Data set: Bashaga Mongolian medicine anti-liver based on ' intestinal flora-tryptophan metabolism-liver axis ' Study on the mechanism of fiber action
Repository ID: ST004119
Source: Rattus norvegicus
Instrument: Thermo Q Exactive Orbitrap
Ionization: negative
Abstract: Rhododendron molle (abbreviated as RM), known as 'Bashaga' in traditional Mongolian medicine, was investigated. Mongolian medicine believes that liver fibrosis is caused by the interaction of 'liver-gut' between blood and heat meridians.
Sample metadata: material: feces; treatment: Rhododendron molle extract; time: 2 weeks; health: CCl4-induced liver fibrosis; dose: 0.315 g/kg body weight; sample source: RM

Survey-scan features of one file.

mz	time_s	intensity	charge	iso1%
236.9787	755	4.7e4	-	-
193.0147	755	4.0e4	-	-
106.0396	757	4.9e5	-	-
145.0507	757	1.3e5	-	-
131.0350	757	1.0e5	-	-
197.0096	757	7.2e4	-	-
397.1681	757	6.7e4	-	-
727.0552	757	4.8e4	-	-
117.0190	757	4.8e4	-	-
134.0347	757	4.6e4	-	-
136.9689	757	3.4e4	-	-
146.0096	757	3.1e4	-	-
589.4791	759	2.9e5	1	34
395.1888	759	1.9e5	-	-
107.0236	759	1.1e5	-	-
525.3248	759	1.1e5	-	-
203.0202	759	1.0e5	-	-
118.9254	759	9.9e4	-	-
572.4884	759	5.8e4	-	-
124.9537	759	4.7e4	-	-
615.4943	759	4.7e4	-	-
155.0351	759	4.6e4	-	-
109.0029	759	4.6e4	-	-
397.3317	761	2.3e5	1	28
218.9054	761	1.6e5	-	-
121.0030	761	1.0e5	-	-
475.8809	761	9.4e4	-	-
150.9904	761	7.8e4	-	-
164.0090	761	6.9e4	-	-
109.9982	761	6.5e4	-	-
449.3634	761	5.1e4	-	-
149.9870	761	4.7e4	-	-
149.9756	761	4.5e4	-	-
126.9691	761	4.1e4	-	-
245.0216	761	3.5e4	-	-
423.3478	764	4.4e5	1	32
353.1998	764	1.9e5	-	-
146.0348	764	8.9e4	-	-
140.0242	764	7.8e4	-	-
194.0099	764	5.3e4	-	-
245.8812	764	5.1e4	-	-
151.9975	764	4.6e4	-	-
730.8128	764	4.2e4	-	-
243.7982	764	3.7e4	-	-
244.0026	764	3.4e4	-	-
580.9887	766	2.4e5	-	-
241.8985	766	1.8e5	-	-
582.9854	766	1.7e5	-	-
578.9904	766	8.5e4	-	-
584.9825	766	7.3e4	-	-
346.9300	766	6.4e4	-	-
268.7788	766	5.6e4	-	-
313.1741	766	5.1e4	-	-
573.4860	766	5.0e4	-	-
212.0206	766	4.3e4	-	-
117.0194	766	3.7e4	-	-
226.9085	768	2.0e5	-	-
195.9052	768	1.0e5	-	-
188.9030	768	9.2e4	-	-
228.9040	768	8.8e4	-	-
216.8797	768	6.0e4	-	-
129.0122	768	5.2e4	-	-
235.8433	770	5.4e4	-	-
618.5135	772	2.3e5	-	-
580.9689	772	1.9e5	-	-
578.9718	772	1.9e5	-	-
327.2900	772	1.3e5	-	-
426.3665	772	8.6e4	-	-
